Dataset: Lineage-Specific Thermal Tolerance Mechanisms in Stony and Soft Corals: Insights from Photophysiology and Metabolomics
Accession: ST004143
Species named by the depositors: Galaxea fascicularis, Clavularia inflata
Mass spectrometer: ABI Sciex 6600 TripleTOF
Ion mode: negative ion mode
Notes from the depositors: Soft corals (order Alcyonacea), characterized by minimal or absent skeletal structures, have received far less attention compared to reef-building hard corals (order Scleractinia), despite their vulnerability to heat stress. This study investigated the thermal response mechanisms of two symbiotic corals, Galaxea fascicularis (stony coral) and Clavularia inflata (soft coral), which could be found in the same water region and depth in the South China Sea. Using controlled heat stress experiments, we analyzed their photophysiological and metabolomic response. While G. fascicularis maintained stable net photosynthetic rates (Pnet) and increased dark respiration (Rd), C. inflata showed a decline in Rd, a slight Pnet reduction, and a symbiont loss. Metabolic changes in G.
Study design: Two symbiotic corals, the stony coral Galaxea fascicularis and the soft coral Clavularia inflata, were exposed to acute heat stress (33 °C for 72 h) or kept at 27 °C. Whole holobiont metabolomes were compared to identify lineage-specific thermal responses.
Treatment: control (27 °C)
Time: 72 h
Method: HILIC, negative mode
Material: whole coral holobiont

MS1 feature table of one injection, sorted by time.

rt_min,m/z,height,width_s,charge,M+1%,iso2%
0.90,449.2644,9.2e3,4,-,-,-
0.90,182.8236,9.0e3,9,-,-,-
0.90,160.8421,5.8e3,8,-,-,-
0.90,80.6664,5.6e3,13,-,-,-
0.90,411.9787,5.4e3,3,-,-,-
0.90,567.1941,5.0e3,8,-,-,-
0.90,495.9992,4.7e3,4,-,-,-
0.90,884.4773,4.6e3,11,-,-,-
0.90,245.7623,4.6e3,9,-,-,-
0.90,240.7503,4.4e3,10,-,-,-
0.90,78.6747,4.4e3,13,-,-,-
0.90,382.0385,3.7e3,4,-,-,-
0.90,461.1719,3.7e3,4,-,-,-
0.90,327.9847,3.6e3,6,-,-,-
0.90,384.0341,3.6e3,9,-,-,-
0.90,250.1110,3.4e3,7,-,-,-
0.90,796.4662,3.0e3,10,-,-,-
0.90,375.2238,2.6e3,2,-,-,-
0.90,222.7639,2.1e3,11,-,-,-
0.91,794.4663,1.1e4,6,-,-,-
0.91,248.0954,7.1e3,8,-,-,-
0.91,806.4716,6.7e3,6,1,52,93
0.91,381.2643,5.7e3,5,1,36,-
0.91,565.1968,5.5e3,16,-,-,-
0.91,619.2279,5.2e3,11,-,-,-
0.91,1015.4719,4.6e3,9,-,-,-
0.91,891.4151,4.1e3,4,-,-,-
0.91,321.2411,3.9e3,3,-,-,-
0.91,297.1826,3.3e3,4,-,-,-
0.91,863.5436,2.6e3,6,-,-,-
0.91,162.8398,2.2e3,8,-,-,-
0.91,158.8443,2.2e3,8,-,-,-
0.91,293.2079,1.9e3,8,-,-,-
0.92,443.1765,2.9e4,6,1,22,78
0.92,229.0015,1.9e4,14,-,-,-
0.92,888.4956,9.3e3,6,1,55,-
0.92,315.9124,9.1e3,5,-,-,-
0.92,233.9891,8.1e3,4,-,-,-
0.92,873.5134,7.4e3,10,-,-,-
0.92,780.5740,6.5e3,7,1,57,-
0.92,459.1624,5.4e3,5,-,-,-
0.92,444.1773,4.9e3,7,-,-,-
0.92,1041.5017,4.6e3,5,-,-,-
0.92,378.2320,3.2e3,4,-,-,-
0.92,184.8220,3.2e3,7,-,-,-
0.92,399.2706,3.0e3,2,-,-,-
0.92,645.2399,2.9e3,5,-,-,-
0.92,643.2462,2.8e3,6,-,-,-
0.92,169.8490,2.7e3,9,-,-,-
0.92,819.4717,2.7e3,9,-,-,-
0.92,406.8055,2.0e3,5,-,-,-
0.92,168.0303,1.8e3,2,-,-,-
0.93,491.1621,2.2e4,4,1,22,59
0.93,313.9146,7.6e3,5,-,-,-
0.93,411.2363,6.3e3,6,-,-,-
0.93,191.0185,6.0e3,6,-,-,-
0.93,567.2041,5.9e3,10,-,-,-
0.93,937.5122,5.5e3,5,1,74,-
0.93,431.1321,4.6e3,5,-,-,-
0.93,493.0637,3.6e3,6,-,-,-
0.93,865.3970,3.3e3,2,-,-,-
0.93,293.1349,2.8e3,8,-,-,-
0.93,870.4930,2.4e3,7,-,-,-
0.94,832.4517,1.5e4,8,-,-,-
0.94,843.4947,7.9e3,3,-,-,-
0.94,862.4807,6.4e3,11,-,-,-
0.94,826.5102,4.0e3,11,1,70,-
0.94,829.5854,3.4e3,4,-,-,-
0.94,179.8428,2.2e3,9,-,-,-
0.94,79.3400,2.2e3,4,-,-,-
0.94,183.1026,1.9e3,5,-,-,-
0.94,224.7620,1.6e3,5,-,-,-
0.95,297.1707,1.7e4,5,-,-,-
0.95,477.1638,1.2e4,4,-,-,-
0.95,299.2582,6.3e3,6,-,-,-
0.95,830.4628,6.0e3,9,-,-,-
0.95,418.1838,5.4e3,11,-,-,-
0.95,465.1844,4.1e3,3,-,-,-
0.95,467.1774,3.8e3,3,-,-,-
0.95,218.0448,3.8e3,14,-,-,-
0.95,366.0169,3.7e3,13,-,-,-
0.95,419.2536,3.2e3,5,-,-,-
0.95,827.5046,2.7e3,4,-,-,-
0.96,260.9791,1.6e4,11,-,-,-
0.96,258.9811,1.6e4,12,-,-,-
0.96,441.1504,1.5e4,5,1,16,-
0.96,320.1525,9.5e3,7,-,-,-
0.96,818.4631,6.4e3,11,-,-,-
0.96,391.2199,3.6e3,4,-,-,-
0.96,369.2601,3.5e3,4,-,-,-
0.96,142.9168,3.1e3,9,-,-,-
0.96,433.1362,2.6e3,5,-,-,-
0.96,371.2430,2.5e3,2,-,-,-
0.96,236.0934,2.4e3,13,-,-,-
0.96,81.3436,2.1e3,6,-,-,-
0.97,872.5100,1.7e4,12,-,-,-
0.97,475.1589,1.4e4,6,1,21,-
0.97,886.4879,1.2e4,8,1,56,-
0.97,439.1464,8.7e3,4,1,32,-
0.97,395.2411,8.4e3,4,-,-,-
0.97,1012.4644,7.0e3,12,-,-,-
0.97,812.4591,4.5e3,10,-,-,-
0.97,238.7518,4.3e3,9,-,-,-
0.97,911.4959,4.1e3,4,-,-,-
0.97,889.5440,3.3e3,3,-,-,-
0.97,408.8067,2.9e3,11,-,-,-
0.97,704.1959,2.2e3,7,-,-,-
0.98,1037.4731,2.2e4,11,1,66,106
0.98,291.1948,1.9e4,4,1,17,-
0.98,1013.4636,1.6e4,11,1,44,-
0.98,886.4804,9.6e3,10,1,68,-
0.98,860.4716,9.2e3,11,1,47,-
0.98,256.9962,6.9e3,11,-,-,-
0.98,863.4857,5.1e3,5,-,-,-
0.98,904.5591,4.4e3,5,-,-,-
0.98,989.4771,4.4e3,8,1,79,87
0.98,880.5097,4.2e3,4,-,-,-
0.98,429.1237,3.6e3,5,-,-,-
0.98,523.1356,3.4e3,6,-,-,-
0.98,368.0165,3.0e3,11,-,-,-
0.98,918.5364,2.4e3,3,-,-,-
0.98,181.8413,1.7e3,10,-,-,-
0.99,1037.4794,1.9e4,13,1,78,-
0.99,286.9587,1.9e4,11,-,-,-
0.99,284.9603,1.6e4,11,-,-,-
0.99,888.5186,1.5e4,6,-,-,-
0.99,605.2728,1.3e4,4,-,-,-
0.99,838.4788,8.8e3,8,-,-,-
0.99,824.5074,8.3e3,6,1,39,-
0.99,822.4909,7.0e3,12,1,62,-
0.99,840.4945,6.8e3,14,1,52,-
0.99,431.1277,5.0e3,4,-,-,-
0.99,796.4822,4.4e3,10,-,-,-
0.99,866.5824,3.9e3,28,-,-,-
0.99,561.2461,3.4e3,3,-,-,-
0.99,902.5571,3.4e3,13,-,-,-
0.99,399.1471,1.7e3,4,-,-,-
1.00,890.5623,2.8e4,8,1,51,71
1.00,834.4516,1.9e4,12,1,44,-
1.00,1011.4604,1.7e4,10,-,-,-
1.00,269.9801,1.7e4,13,-,-,-
1.00,417.1442,1.6e4,5,1,17,-
1.00,864.5324,1.4e4,11,-,-,-
1.00,1040.4768,1.3e4,5,-,-,-
1.00,473.1528,1.3e4,5,1,21,-
1.00,836.4682,1.2e4,10,1,63,-
1.00,571.2355,1.2e4,10,1,24,-
1.00,885.4784,1.0e4,9,-,-,-
1.00,820.4705,1.0e4,9,-,-,-
1.00,703.1936,8.4e3,12,-,-,-
1.00,573.2429,7.5e3,6,-,-,-
1.00,569.2279,7.2e3,15,-,-,-
1.00,1035.4631,5.9e3,7,1,37,-
1.00,257.2254,5.5e3,3,-,-,-
1.00,904.5705,4.8e3,5,-,-,-
1.00,804.5961,3.9e3,5,-,-,-
1.00,859.4641,3.8e3,13,-,-,-
1.00,397.9895,3.7e3,4,-,-,-
1.00,1009.4384,2.3e3,4,-,-,-
1.01,415.1408,2.2e4,6,-,-,-
1.01,463.1303,1.9e4,4,1,21,96
1.01,267.9812,1.7e4,12,-,-,-
1.01,479.1964,1.5e4,4,-,-,-
1.01,481.1967,1.5e4,4,1,21,-
1.01,473.1496,1.0e4,5,1,27,-
1.01,862.5317,9.9e3,6,-,-,-
1.01,802.5822,5.8e3,5,-,-,-
1.01,810.4723,4.1e3,9,-,-,-
1.01,490.1648,2.4e3,4,-,-,-
1.02,571.3079,1.8e4,6,1,22,-
1.02,447.1333,7.4e3,8,-,-,-
1.02,413.1296,7.0e3,4,-,-,-
1.03,393.2258,2.4e4,4,1,24,-
1.03,299.2000,1.8e4,5,-,-,-
1.03,155.0707,6.5e3,29,-,-,-
1.03,701.1940,5.6e3,14,-,-,-
1.03,804.5442,4.2e3,4,-,-,-
1.03,894.5631,3.1e3,4,-,-,-
1.03,387.2504,2.9e3,4,-,-,-
1.03,850.5901,2.6e3,9,-,-,-
1.04,865.5124,2.6e4,10,1,63,24
1.04,235.1335,1.3e4,4,-,-,-
1.04,852.6065,1.2e4,12,1,52,-
1.04,888.5572,7.2e3,5,1,60,-
1.04,273.2211,6.9e3,10,-,-,-
1.04,744.4790,6.8e3,15,-,-,-
1.04,833.4526,5.2e3,11,-,-,-
1.04,798.5586,5.1e3,12,-,-,-
1.04,819.5172,4.4e3,4,-,-,-
1.04,449.1343,4.4e3,12,-,-,-
1.04,933.5539,3.8e3,5,-,-,-
1.04,318.0651,3.1e3,3,-,-,-
1.04,841.5767,2.9e3,5,-,-,-
1.04,364.1117,2.9e3,3,-,-,-
1.04,821.5207,2.3e3,5,-,-,-
1.05,832.5710,2.3e4,25,1,50,-
1.05,829.5709,2.1e4,14,-,-,-
1.05,810.6406,1.6e4,7,1,39,-
1.05,812.5468,1.3e4,12,-,-,-
1.05,858.6039,1.3e4,14,-,-,-
1.05,860.5987,1.0e4,16,-,-,-
1.05,175.0069,5.6e3,11,-,-,-
1.05,275.0390,5.1e3,10,-,-,-
1.05,809.6270,4.7e3,5,-,-,-
1.05,259.0118,4.6e3,10,-,-,-
1.05,659.5015,3.8e3,37,-,-,-
1.05,169.1228,3.5e3,4,-,-,-
1.05,131.0345,3.1e3,11,-,-,-
1.05,835.5740,2.7e3,4,-,-,-
1.05,738.4987,2.5e3,3,-,-,-
1.05,141.9230,2.1e3,13,-,-,-
1.06,830.5774,1.9e4,15,1,52,-
1.06,383.2776,1.4e4,8,1,25,-
1.06,816.5689,1.3e4,21,1,59,-
1.06,814.5530,9.1e3,5,-,-,-
1.06,293.1745,8.5e3,14,-,-,-
1.06,182.9982,7.7e3,14,-,-,-
1.06,800.5436,7.7e3,12,-,-,-
1.06,868.6048,6.7e3,7,1,42,-
1.06,776.5568,6.6e3,20,1,50,-
1.06,804.6012,6.1e3,13,-,-,-
1.06,446.2007,5.2e3,7,-,-,-
1.06,373.2348,4.4e3,5,-,-,-
1.06,269.2104,4.3e3,7,-,-,-
1.06,129.0553,3.9e3,9,-,-,-
1.06,847.6060,3.8e3,11,-,-,-
1.06,205.0341,3.4e3,19,-,-,-
1.06,997.5491,3.4e3,15,1,72,-
1.06,882.6502,3.3e3,8,-,-,-
1.06,304.2351,3.1e3,14,-,-,-
1.06,485.2714,3.0e3,5,-,-,-
1.06,794.5981,2.9e3,6,-,-,-
1.06,848.5991,2.7e3,5,-,-,-
1.06,869.5430,2.1e3,4,-,-,-
1.06,223.1335,1.9e3,3,-,-,-
1.06,801.5689,1.6e3,7,-,-,-
1.07,855.6214,1.6e4,12,1,73,-
1.07,845.6031,6.7e3,14,-,-,-
1.07,806.5814,5.9e3,7,-,-,-
1.07,842.5936,5.9e3,6,1,42,-
1.07,840.5788,5.5e3,14,-,-,-
1.07,169.0134,5.1e3,11,-,-,-
1.07,819.5877,5.0e3,7,-,-,-
1.07,439.1951,3.6e3,7,-,-,-
1.07,375.2515,3.2e3,8,-,-,-
1.07,145.0133,2.9e3,12,-,-,-
1.07,870.6597,2.6e3,5,-,-,-
1.07,251.1019,2.5e3,17,-,-,-
1.07,254.2194,2.3e3,13,-,-,-
1.07,911.5649,1.8e3,3,-,-,-
1.09,245.0321,2.9e4,12,-,-,-
1.09,271.2250,2.8e4,7,1,15,-
1.09,251.1275,1.9e4,7,1,15,-
1.09,802.5577,1.5e4,6,1,55,84
1.09,839.4919,1.2e4,14,-,-,-
1.09,782.6083,1.0e4,9,1,51,-
1.09,808.6202,9.6e3,6,-,-,-
1.09,780.5829,8.8e3,18,1,36,-
1.09,758.4950,8.0e3,6,-,-,-
1.09,845.5975,7.7e3,5,-,-,-
1.09,393.2619,7.4e3,5,-,-,-
1.09,859.6080,7.0e3,6,-,-,-
1.09,796.6263,7.0e3,6,1,41,-
1.09,820.5463,7.0e3,4,-,-,-
1.09,247.1325,6.8e3,8,-,-,-
1.09,861.5966,6.3e3,6,-,-,-
1.09,754.5682,5.7e3,16,-,-,-
1.09,779.5667,5.2e3,17,-,-,-
1.09,327.2313,4.3e3,14,-,-,-
1.09,628.4312,4.3e3,22,-,-,-
1.09,339.1949,3.9e3,21,-,-,-
1.09,909.5559,3.7e3,9,-,-,-
1.09,894.5799,3.4e3,4,-,-,-
1.09,189.1274,3.1e3,7,-,-,-
1.09,279.2316,3.0e3,45,-,-,-
1.09,332.2657,2.9e3,9,-,-,-
1.09,222.0788,2.8e3,11,-,-,-
1.09,349.0872,2.8e3,7,-,-,-
1.09,317.0877,2.7e3,5,-,-,-
1.09,241.0104,2.5e3,20,-,-,-
1.09,236.0998,2.4e3,4,-,-,-
1.09,282.1005,2.3e3,5,-,-,-
1.09,268.0822,2.3e3,11,-,-,-
1.09,527.2515,2.3e3,4,-,-,-
1.09,463.2909,2.1e3,5,-,-,-
1.09,137.0237,2.1e3,12,-,-,-
1.09,646.4430,1.9e3,10,-,-,-
1.10,806.5674,5.6e3,10,-,-,-
1.10,796.5286,4.7e3,5,-,-,-
1.10,311.2187,4.1e3,6,-,-,-
1.10,375.2491,3.3e3,6,-,-,-
1.10,841.5058,3.2e3,8,-,-,-
1.10,222.9907,3.2e3,14,-,-,-
1.10,553.2656,2.6e3,12,-,-,-
1.10,322.0682,2.2e3,3,-,-,-
1.10,329.2458,1.7e3,5,-,-,-
1.11,171.1382,6.6e3,65,-,-,-
1.11,250.0714,2.2e3,11,-,-,-
1.11,96.0089,2.1e3,17,-,-,-
1.12,795.5100,9.8e3,7,-,-,-
1.12,233.1168,7.4e3,9,-,-,-
1.12,371.1943,7.3e3,10,-,-,-
1.12,169.0862,6.9e3,12,-,-,-
1.12,249.7579,2.2e3,9,-,-,-
1.12,420.1967,2.0e3,5,-,-,-
1.13,233.1538,8.3e3,89,-,-,-
1.13,281.2471,6.6e3,21,-,-,-
1.13,172.0246,5.2e3,20,-,-,-
1.13,248.1873,4.7e3,77,-,-,-
1.13,477.2779,3.5e3,19,-,-,-
1.13,334.1614,3.2e3,7,-,-,-
1.13,176.0570,2.6e3,38,-,-,-
1.13,246.0352,2.0e3,10,-,-,-
1.14,969.5234,5.4e3,20,-,-,-
1.14,807.5765,3.3e3,13,-,-,-
1.14,417.2235,2.9e3,5,-,-,-
1.14,597.3240,2.3e3,5,-,-,-
1.14,864.5683,2.3e3,5,-,-,-
1.14,790.4811,2.2e3,4,-,-,-
1.14,179.1071,1.9e3,4,-,-,-
1.15,813.4784,2.9e4,10,1,46,-
1.15,228.1231,1.6e4,12,1,14,-
1.15,184.1336,1.4e4,13,-,-,-
1.15,157.1227,1.3e4,84,-,-,-
1.15,819.5266,1.3e4,10,1,52,-
1.15,129.0188,1.3e4,20,-,-,-
1.15,293.1260,9.1e3,15,-,-,-
1.15,239.0512,7.9e3,14,-,-,-
1.15,306.1364,7.0e3,15,-,-,-
1.15,171.0766,6.2e3,9,-,-,-
1.15,221.1170,5.4e3,10,-,-,-
1.15,277.1184,5.2e3,9,-,-,-
1.15,255.0167,4.6e3,13,-,-,-
1.15,143.1071,4.4e3,79,-,-,-
1.15,817.5144,4.2e3,6,-,-,-
1.15,325.1951,4.1e3,10,-,-,-
1.15,600.3990,3.9e3,25,-,-,-
1.15,220.1456,3.2e3,43,-,-,-
1.15,243.0506,3.0e3,11,-,-,-
1.15,558.2843,2.4e3,14,-,-,-
1.15,185.1535,2.4e3,46,-,-,-
1.15,719.1862,2.2e3,10,-,-,-
1.15,361.1158,2.0e3,7,-,-,-
1.15,127.0026,2.0e3,11,-,-,-
1.15,194.0454,1.7e3,5,-,-,-
1.15,191.1069,1.7e3,5,-,-,-
1.16,137.0601,1.5e4,12,-,-,-
1.16,256.2352,8.7e3,50,-,-,-
1.16,856.6069,8.3e3,13,-,-,-
1.16,430.2045,6.6e3,7,-,-,-
1.16,805.5614,6.2e3,7,-,-,-
1.16,355.1881,2.8e3,20,-,-,-
1.17,405.2745,1.0e4,9,1,23,-
1.17,193.1225,4.1e3,14,-,-,-
1.17,848.4474,2.8e3,7,-,-,-
1.17,971.5387,2.6e3,11,-,-,-
1.17,403.1846,2.5e3,5,-,-,-
1.17,482.1170,2.1e3,13,-,-,-
1.17,119.9755,2.0e3,13,-,-,-
1.17,238.1155,2.0e3,7,-,-,-
1.19,242.0486,2.0e4,15,-,-,-
1.19,349.2347,1.2e4,12,1,23,-
1.19,673.2398,1.2e4,7,1,29,38
1.19,483.1135,8.8e3,26,-,-,-
1.19,357.2048,7.6e3,14,-,-,-
1.19,267.1947,6.3e3,6,-,-,-
1.19,197.0639,5.5e3,14,-,-,-
1.19,219.1016,4.9e3,26,-,-,-
1.19,593.2315,4.8e3,8,-,-,-
1.19,253.0921,4.4e3,5,-,-,-
1.19,275.0140,4.4e3,8,-,-,-
1.19,139.0757,4.4e3,13,-,-,-
1.19,175.1121,4.3e3,14,-,-,-
1.19,369.1792,3.8e3,18,-,-,-
1.19,815.5433,3.2e3,4,-,-,-
1.19,209.1174,2.5e3,18,-,-,-
1.19,231.0992,2.2e3,6,-,-,-
1.19,633.4327,2.1e3,4,-,-,-
1.19,403.2574,2.0e3,6,-,-,-
1.20,637.2619,1.3e4,9,1,30,-
1.20,726.5449,1.2e4,11,1,37,-
1.20,700.2552,9.3e3,7,1,31,-
1.20,300.0390,8.8e3,12,-,-,-
1.20,415.1784,7.6e3,7,-,-,-
1.20,789.4807,7.1e3,11,-,-,-
1.20,210.0221,5.6e3,18,-,-,-
1.20,423.1992,5.0e3,11,-,-,-
1.20,284.9910,5.0e3,40,-,-,-
1.20,787.4620,4.8e3,10,-,-,-
1.20,283.1165,4.0e3,11,-,-,-
1.20,387.1800,4.0e3,30,-,-,-
1.20,647.4469,4.0e3,9,1,66,-
1.20,622.4360,3.7e3,8,-,-,-
1.20,762.5294,3.6e3,8,-,-,-
1.20,180.0319,2.6e3,35,-,-,-
1.20,277.0409,2.0e3,5,-,-,-
1.20,244.0453,2.0e3,5,-,-,-
1.20,655.3280,1.8e3,7,-,-,-
1.20,169.0594,1.8e3,11,-,-,-
1.21,347.2189,1.6e4,7,1,23,-
